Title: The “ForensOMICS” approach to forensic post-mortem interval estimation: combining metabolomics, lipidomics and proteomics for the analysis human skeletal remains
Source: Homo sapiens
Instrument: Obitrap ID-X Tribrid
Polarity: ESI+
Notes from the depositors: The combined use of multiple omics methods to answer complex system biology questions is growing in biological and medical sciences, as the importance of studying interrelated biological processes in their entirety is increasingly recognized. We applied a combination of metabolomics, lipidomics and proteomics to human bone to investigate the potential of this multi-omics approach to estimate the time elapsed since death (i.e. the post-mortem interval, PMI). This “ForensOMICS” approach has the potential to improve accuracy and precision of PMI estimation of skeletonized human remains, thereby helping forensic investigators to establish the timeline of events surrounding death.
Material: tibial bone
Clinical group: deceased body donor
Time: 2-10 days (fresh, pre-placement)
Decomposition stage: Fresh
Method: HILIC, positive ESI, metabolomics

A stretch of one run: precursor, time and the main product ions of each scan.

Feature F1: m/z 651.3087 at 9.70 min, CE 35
Product m/z: 89.0593; 107.0517; 150.8076; 262.8027; 318.6719; 363.8051; 395.9007; 401.8683; 453.2445; 466.1910; 491.5300; 578.1771
Relative intensity: 785; 375; 391; 426; 476; 417; 435; 404; 999; 769; 493; 397

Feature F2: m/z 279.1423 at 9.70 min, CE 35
Product m/z: 80.9474; 87.0436; 149.0228; 165.1904; 173.0510; 201.0457; 219.0561; 253.9809; 279.1419
Relative intensity: 89; 53; 382; 48; 67; 140; 999; 54; 110

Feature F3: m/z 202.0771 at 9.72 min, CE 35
Product m/z: 73.9473; 76.0622; 86.0643; 152.8522; 202.0769
Relative intensity: 28; 33; 29; 31; 999

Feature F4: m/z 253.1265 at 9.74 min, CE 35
Product m/z: 98.9836; 159.8721; 182.1956; 184.8884; 235.2413; 253.1263
Relative intensity: 204; 139; 139; 275; 140; 999

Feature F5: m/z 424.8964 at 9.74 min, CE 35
Product m/z: 89.0592; 90.9761; 117.1573; 139.0058; 157.9976; 166.0785; 220.9336; 239.1481; 243.3027; 288.9211; 358.4052
Relative intensity: 242; 999; 207; 238; 235; 214; 825; 382; 186; 699; 220

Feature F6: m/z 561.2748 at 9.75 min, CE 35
Product m/z: 103.9520; 125.9234; 271.0800; 279.1383; 288.9206; 293.2670; 348.1649; 412.3042; 433.2097; 531.0294; 561.2740
Relative intensity: 32; 41; 37; 42; 82; 36; 49; 43; 118; 40; 999

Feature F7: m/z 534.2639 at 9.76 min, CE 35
Product m/z: 89.0592; 114.9477; 133.0854; 145.0559; 273.2702; 294.2006; 296.1107; 320.3381; 371.0160; 438.9624; 501.5091; 534.2632
Relative intensity: 127; 49; 131; 45; 53; 48; 46; 47; 46; 49; 58; 999

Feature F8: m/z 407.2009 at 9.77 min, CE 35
Product m/z: 73.0398; 80.0399; 94.0409; 144.9828; 208.1046; 265.1262; 288.0603; 309.1429; 318.2029; 336.1624; 352.7578; 407.2005
Relative intensity: 21; 24; 22; 23; 27; 26; 27; 24; 24; 35; 25; 999

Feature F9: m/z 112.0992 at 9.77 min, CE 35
Product m/z: 51.9898; 52.0264; 70.0648; 80.0527; 84.0677; 88.9044; 96.9650; 98.0835; 112.0990
Relative intensity: 235; 223; 321; 260; 298; 266; 235; 491; 999

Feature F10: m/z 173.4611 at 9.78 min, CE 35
Product m/z: 53.0608; 64.0031; 150.9271; 153.9265
Relative intensity: 940; 999; 911; 941

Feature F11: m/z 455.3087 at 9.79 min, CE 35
Product m/z: 70.0647; 127.0861; 139.0622; 176.0394; 294.1562; 329.0913; 351.1097; 439.7648; 455.3083
Relative intensity: 222; 155; 71; 130; 67; 89; 69; 67; 999

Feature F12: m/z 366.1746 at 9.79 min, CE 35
Product m/z: 107.0404; 110.0366; 166.1014; 168.9426; 205.1977; 265.1259; 273.6943; 322.1477; 346.2199; 366.1744
Relative intensity: 40; 42; 39; 43; 45; 264; 44; 57; 41; 999

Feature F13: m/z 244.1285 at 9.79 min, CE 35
Product m/z: 158.0296; 169.0966; 173.4560; 173.4650; 176.0401; 182.4934; 187.1071; 244.1285
Relative intensity: 48; 121; 62; 97; 999; 31; 62; 289

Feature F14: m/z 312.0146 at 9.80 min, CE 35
Product m/z: 98.1336; 134.0182; 158.0295; 176.0400; 298.2945
Relative intensity: 33; 374; 71; 999; 31

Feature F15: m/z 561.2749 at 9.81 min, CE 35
Product m/z: 87.9844; 176.0607; 221.2370; 262.7675; 419.2029; 487.5192; 548.3513; 561.2751
Relative intensity: 37; 43; 42; 41; 50; 48; 45; 999

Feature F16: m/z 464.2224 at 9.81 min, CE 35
Product m/z: 71.9894; 89.0593; 163.0357; 331.7415; 348.1649; 354.4361; 464.2221
Relative intensity: 43; 69; 48; 43; 68; 41; 999

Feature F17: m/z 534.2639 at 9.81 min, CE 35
Product m/z: 89.0592; 104.9599; 133.0856; 226.9597; 231.0729; 325.2117; 435.1937; 534.2631
Relative intensity: 133; 41; 35; 43; 35; 44; 40; 999

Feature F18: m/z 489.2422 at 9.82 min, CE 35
Product m/z: 79.0407; 83.1024; 89.0598; 221.2044; 233.9429; 289.8645; 438.4544; 442.7180; 483.3070; 489.2435
Relative intensity: 84; 87; 88; 94; 101; 103; 99; 103; 95; 999

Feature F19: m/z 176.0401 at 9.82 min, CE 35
Product m/z: 62.9815; 67.0757; 86.9925; 98.9237; 109.9848; 114.1484; 118.0859; 134.0183; 158.0293; 176.0400
Relative intensity: 108; 58; 217; 63; 53; 63; 135; 999; 100; 279

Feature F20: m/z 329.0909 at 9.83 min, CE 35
Product m/z: 98.9837; 116.9930; 134.0183; 152.8400; 153.9141; 174.9920; 176.0399; 295.0001; 314.9377
Relative intensity: 999; 52; 219; 43; 52; 83; 538; 48; 52

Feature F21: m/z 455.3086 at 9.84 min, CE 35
Product m/z: 67.0247; 70.0649; 200.9375; 280.1557; 426.3365; 455.3086
Relative intensity: 498; 999; 466; 535; 517; 794

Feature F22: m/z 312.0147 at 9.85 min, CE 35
Product m/z: 107.9662; 128.8620; 134.0183; 153.0901; 176.0400; 195.0910
Relative intensity: 130; 101; 402; 115; 999; 112

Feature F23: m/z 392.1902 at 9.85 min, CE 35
Product m/z: 138.9805; 183.9976; 293.1208; 347.2444; 368.7726; 392.1901
Relative intensity: 42; 50; 77; 52; 48; 999

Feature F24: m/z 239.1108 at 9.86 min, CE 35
Product m/z: 66.0946; 85.8692; 89.0593; 150.9518; 209.8781; 239.1113
Relative intensity: 135; 117; 999; 126; 127; 422

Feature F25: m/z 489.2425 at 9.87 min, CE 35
Product m/z: 89.0594; 90.9762; 97.8689; 119.9490; 128.0819; 131.9427; 161.1818; 165.1538; 169.0483; 194.8116; 198.9534; 216.9221; 226.9505; 245.9868; 246.1567; 333.1527; 361.1841; 390.1747; 394.0590; 406.8641; 444.7203; 450.3003; 489.2422
Relative intensity: 51; 55; 37; 35; 32; 37; 42; 34; 34; 42; 37; 71; 50; 40; 38; 37; 77; 238; 37; 37; 36; 36; 999

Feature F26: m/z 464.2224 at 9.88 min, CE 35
Product m/z: 89.0594; 94.9042; 133.0848; 264.0091; 419.0274; 464.2237
Relative intensity: 123; 86; 97; 86; 98; 999

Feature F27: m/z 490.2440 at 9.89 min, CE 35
Product m/z: 89.0594; 178.8532; 180.1226; 391.1772; 418.4064; 435.9507; 490.2428
Relative intensity: 100; 78; 78; 154; 87; 81; 999

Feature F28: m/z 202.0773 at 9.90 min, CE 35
Product m/z: 52.4250; 62.3012; 64.3498; 75.2168; 84.8230; 99.4327; 102.0909; 102.3919; 117.2439; 129.9590; 147.3178; 147.3441; 147.3541; 147.3627; 147.3728; 154.6611; 173.4606; 188.6824; 202.0771
Relative intensity: 25; 26; 31; 30; 27; 30; 41; 27; 32; 26; 29; 41; 46; 49; 44; 31; 58; 26; 999

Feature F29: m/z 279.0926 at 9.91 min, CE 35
Product m/z: 58.7964; 85.4047; 88.6374; 139.6157; 173.4584; 181.7004; 188.7925; 199.2740; 199.6819
Relative intensity: 102; 105; 102; 112; 999; 99; 111; 120; 101

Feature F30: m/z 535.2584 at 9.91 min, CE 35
Product m/z: 75.0917; 89.0594; 133.0855; 147.9411; 227.0303; 245.9110; 535.2581
Relative intensity: 33; 73; 41; 34; 40; 35; 999

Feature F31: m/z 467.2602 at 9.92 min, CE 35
Product m/z: 70.0647; 80.9290; 127.0862; 147.9664; 163.0226; 242.1493; 295.2180; 339.2019; 370.8305
Relative intensity: 999; 322; 343; 269; 280; 313; 277; 678; 286

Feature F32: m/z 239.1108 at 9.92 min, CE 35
Product m/z: 89.0593; 90.9764; 130.1446; 140.1790; 143.9742; 169.0378; 187.0099; 239.1104
Relative intensity: 999; 212; 178; 176; 145; 172; 193; 977

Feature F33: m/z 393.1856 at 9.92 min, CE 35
Product m/z: 79.8908; 83.9838; 102.9568; 104.8580; 112.1452; 143.1138; 168.0363; 174.2193; 189.0860; 193.8598; 255.1919; 393.1850
Relative intensity: 141; 120; 133; 132; 140; 135; 127; 153; 227; 130; 131; 999

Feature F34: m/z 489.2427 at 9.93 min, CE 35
Product m/z: 84.9345; 133.0849; 137.9075; 158.9628; 246.2342; 390.1741; 404.4049; 464.4164; 464.8217; 489.2422
Relative intensity: 81; 57; 63; 70; 56; 149; 54; 65; 58; 999

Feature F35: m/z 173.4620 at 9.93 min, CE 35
Product m/z: 51.0538; 51.6781; 54.8050; 59.9882; 67.7367; 71.4781; 81.4129; 87.7943; 123.3717; 132.2050; 132.7319; 137.0606; 147.3316; 147.3496; 147.3587; 147.3674; 147.3764; 173.4588
Relative intensity: 382; 309; 362; 405; 393; 385; 397; 346; 415; 449; 376; 400; 411; 657; 848; 704; 585; 999

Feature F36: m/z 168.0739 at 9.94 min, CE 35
Product m/z: 60.9738; 84.9592; 98.9934; 168.0737
Relative intensity: 296; 667; 345; 999

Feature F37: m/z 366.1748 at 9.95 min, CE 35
Product m/z: 98.0901; 172.1987; 199.0600; 338.2783; 366.1747
Relative intensity: 93; 93; 114; 117; 999

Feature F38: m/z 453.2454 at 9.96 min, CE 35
Product m/z: 70.0648; 114.0549; 119.8419; 127.0861; 154.1513; 169.0966; 170.0297; 186.1228; 339.1655; 356.1922; 453.2457
Relative intensity: 398; 116; 125; 137; 146; 116; 129; 218; 230; 195; 999

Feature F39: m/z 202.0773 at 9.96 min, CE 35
Product m/z: 54.0051; 68.9012; 76.0214; 103.0229; 106.9215; 107.1081; 134.9387; 180.7980; 202.0770
Relative intensity: 45; 37; 32; 32; 33; 36; 30; 35; 999

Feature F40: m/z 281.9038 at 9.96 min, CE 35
Product m/z: 87.0069; 255.2501
Relative intensity: 886; 999
